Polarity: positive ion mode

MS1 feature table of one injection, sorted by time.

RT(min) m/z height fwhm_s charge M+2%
5.63 563.293 3.1e1 4 - -
5.63 468.250 2.7e1 4 - -
5.63 186.968 2.2e1 9 - -
5.66 794.349 8.8e0 4 - -
5.67 113.969 5.8e1 23 - -
5.67 100.515 1.1e1 4 - -
5.68 861.238 9.1e0 4 - -
5.69 739.198 4.9e1 4 - -
5.69 405.130 2.8e1 3 - -
5.69 115.968 1.2e1 9 - -
5.70 741.210 4.8e1 4 - -
5.70 493.140 3.4e1 8 - -
5.71 177.058 1.3e1 6 - -
5.71 111.526 8.1e0 3 - -
5.72 773.256 4.9e1 5 - -
5.72 331.101 1.2e1 4 - -
5.72 579.149 5.6e1 3 - -
5.72 285.182 2.5e1 4 - -
5.74 158.964 5.2e1 5 - -
5.74 185.988 1.4e1 9 - -
5.76 130.972 4.2e1 28 - -
5.77 114.974 1.0e1 11 - -
5.79 201.014 1.9e1 4 - -
5.80 451.264 2.4e1 6 - -
5.80 595.308 1.3e1 4 - -
5.80 988.367 9.1e0 2 - -
5.81 128.963 3.3e1 4 - -
5.82 219.114 4.1e1 4 - -
5.82 177.063 1.1e1 4 - -
5.83 720.225 1.3e1 3 - -
5.83 985.749 1.2e1 5 - -
5.83 754.256 2.6e1 3 - -
5.84 112.021 2.3e1 15 - -
5.84 182.989 1.7e1 5 - -
5.86 155.007 3.2e1 8 - -
5.86 1126.895 2.3e1 5 - -
5.88 110.023 1.9e1 11 - -
5.89 139.047 5.6e1 4 - -
5.89 121.034 2.5e1 4 - -
5.91 1469.193 3.6e1 6 - -
5.92 689.223 3.2e1 6 - -
5.92 527.157 1.9e1 4 - -
5.92 1138.774 1.6e1 7 - -
5.93 358.149 3.7e1 4 - -
5.93 115.968 1.5e1 7 - -
5.96 130.973 3.0e1 7 - -
5.96 1050.037 1.3e1 5 - -
5.98 155.004 3.2e1 3 - -
5.98 114.977 1.2e1 4 - -
6.01 201.017 1.9e1 6 - -
6.01 422.237 1.2e1 3 - -
6.02 631.165 2.3e1 3 - -
6.03 182.993 2.2e1 4 - -
6.03 115.975 1.6e1 6 - -
6.04 112.016 1.9e1 4 - -
6.04 271.198 9.1e0 4 - -
6.06 433.250 1.1e1 3 - -
6.07 201.012 2.0e1 5 - -
6.07 115.971 1.3e1 7 - -
6.07 497.153 1.1e1 5 - -
6.08 128.957 4.4e1 40 - -
6.08 331.099 4.0e1 3 - -
6.08 1310.683 8.8e0 4 - -
6.10 158.003 1.5e1 7 - -
6.10 100.515 1.3e1 8 - -
6.11 112.021 2.4e1 9 - -
6.11 142.971 1.2e1 4 - -
6.11 139.972 8.4e0 7 - -
6.11 629.148 4.9e1 4 - -
6.11 331.092 3.2e1 6 - -
6.11 393.091 2.5e1 3 - -
6.11 829.298 1.9e1 4 - -
6.11 1048.602 1.5e1 4 - -
6.12 691.228 2.7e1 5 - -
6.13 111.986 1.6e1 5 - -
6.14 186.964 2.7e1 10 - -
6.16 155.004 4.0e1 4 - -
6.16 130.970 3.8e1 12 - -
6.16 115.966 1.5e1 3 - -
6.16 143.964 9.1e0 7 - -
6.17 335.080 9.1e0 4 - -
6.17 719.264 8.1e0 3 - -
6.18 158.005 1.5e1 4 - -
6.19 114.976 8.9e0 4 - -
6.22 100.511 1.6e1 6 - -
6.22 102.019 9.1e0 5 - -
6.22 114.972 1.0e1 4 - -
6.23 102.096 2.6e1 15 - -
6.26 316.164 2.0e1 4 - -
6.26 158.012 1.1e1 2 - -
6.27 331.093 2.9e1 3 - -
6.27 184.991 9.4e0 7 - -
6.30 399.213 4.3e1 2 - -
6.30 161.139 2.8e1 3 - -
6.31 714.299 4.1e1 4 - -
6.31 112.968 1.0e1 4 - -
6.32 301.265 4.5e1 4 - -
6.32 130.974 4.4e1 8 - -
6.32 283.250 1.8e1 3 - -
6.33 433.145 9.1e0 5 - -
6.33 457.128 2.6e1 5 - -
6.34 475.128 2.2e1 5 - -
6.34 478.160 1.6e1 5 - -
6.35 182.989 2.2e1 4 - -
6.36 115.968 1.8e1 7 - -
6.38 743.219 1.9e1 4 - -
6.38 808.205 9.1e0 5 - -
6.39 177.060 2.5e1 8 - -
6.39 417.091 1.3e1 3 2 -
6.40 778.261 4.6e1 6 - -
6.40 556.169 3.5e1 5 - -
6.40 764.241 2.8e1 5 - -
6.40 600.343 2.4e1 6 - -
6.40 418.098 2.2e1 3 - -
6.40 100.513 1.4e1 14 - -
6.41 808.224 1.3e1 4 - -
6.41 143.962 1.2e1 9 - -
6.42 575.189 1.1e1 5 - -
6.42 149.135 1.0e1 2 - -
6.44 111.987 2.6e1 12 - -
6.44 729.220 4.4e1 5 - -
6.44 145.966 9.1e0 4 - -
6.45 419.111 5.6e1 4 - -
6.46 166.094 2.8e1 4 - -
6.46 1462.062 2.0e1 4 - -
6.46 142.971 1.2e1 8 - -
6.46 145.933 9.1e0 5 - -
6.48 1048.492 8.1e0 5 - -
6.49 115.972 2.0e1 3 - -
6.49 111.524 1.0e1 7 - -
6.51 201.015 2.1e1 9 - -
6.53 128.957 5.0e1 35 - -
6.53 102.096 3.4e1 21 - -
6.60 155.007 3.0e1 10 - -
6.60 130.972 3.7e1 20 - -
6.60 800.296 2.9e1 6 - -
6.60 158.009 1.4e1 11 - -
6.61 549.312 5.6e1 7 - -
6.61 112.020 2.8e1 28 - -
6.62 115.966 1.2e1 5 - -
6.62 241.898 9.1e0 8 - -
6.63 110.021 2.6e1 10 - -
6.65 201.012 2.4e1 3 - -
6.65 301.262 1.6e1 5 - -
6.67 100.512 1.6e1 23 - -
6.68 112.971 1.1e1 4 - -
6.69 201.018 2.6e1 4 - -
6.69 139.995 1.4e1 4 - -
6.71 115.970 1.9e1 6 - -
6.71 145.930 1.2e1 6 - -
6.72 185.993 1.8e1 5 - -
6.73 158.009 1.2e1 4 - -
6.74 184.994 1.2e1 6 - -
6.75 156.974 8.1e0 2 - -
6.76 839.249 1.4e1 3 - -
6.79 155.004 4.1e1 17 - -
6.79 149.963 1.1e1 4 - -
6.80 130.974 4.4e1 5 - -
6.80 142.967 1.4e1 5 - -
6.80 111.521 1.1e1 4 - -
6.81 169.985 1.5e1 6 - -
6.82 1461.550 1.9e1 5 - -
6.82 139.969 1.1e1 5 - -
6.84 155.000 3.7e1 5 - -
6.84 285.178 3.3e1 4 - -
6.84 110.022 1.9e1 11 - -
6.84 115.971 1.4e1 7 - -
6.85 111.527 9.0e0 4 - -
6.87 102.097 2.0e1 7 - -
6.87 112.021 3.3e1 24 - -
6.87 201.020 2.3e1 8 - -
6.87 143.969 1.3e1 4 - -
6.88 130.972 3.9e1 8 - -
6.88 111.986 2.0e1 10 - -
6.90 184.990 1.3e1 6 - -
6.91 139.999 9.3e0 8 - -
6.93 115.967 1.6e1 3 - -
6.96 182.989 2.3e1 6 - -
6.96 139.968 9.1e0 3 - -
6.97 557.179 4.3e1 4 1 -
6.97 185.992 1.8e1 11 - -
6.98 111.990 2.3e1 5 - -
6.98 130.011 9.1e0 3 - -
6.99 130.970 3.3e1 4 - -
6.99 241.894 1.3e1 3 - -
7.03 509.163 9.1e0 3 - -
7.04 102.094 1.9e1 5 - -
7.04 142.963 1.1e1 5 - -
7.05 155.003 2.9e1 4 - -
7.05 714.081 1.9e1 4 - -
7.07 182.989 2.4e1 5 - -
7.09 113.969 5.7e1 13 - -
7.09 102.096 2.6e1 17 - -
7.09 143.964 1.3e1 6 - -
7.11 115.969 1.4e1 7 - -
7.12 196.149 5.6e1 5 - -
7.12 346.269 5.4e1 5 - -
7.12 708.380 4.6e1 4 - -
7.12 133.107 3.7e1 5 - -
7.12 333.098 1.5e1 4 - -
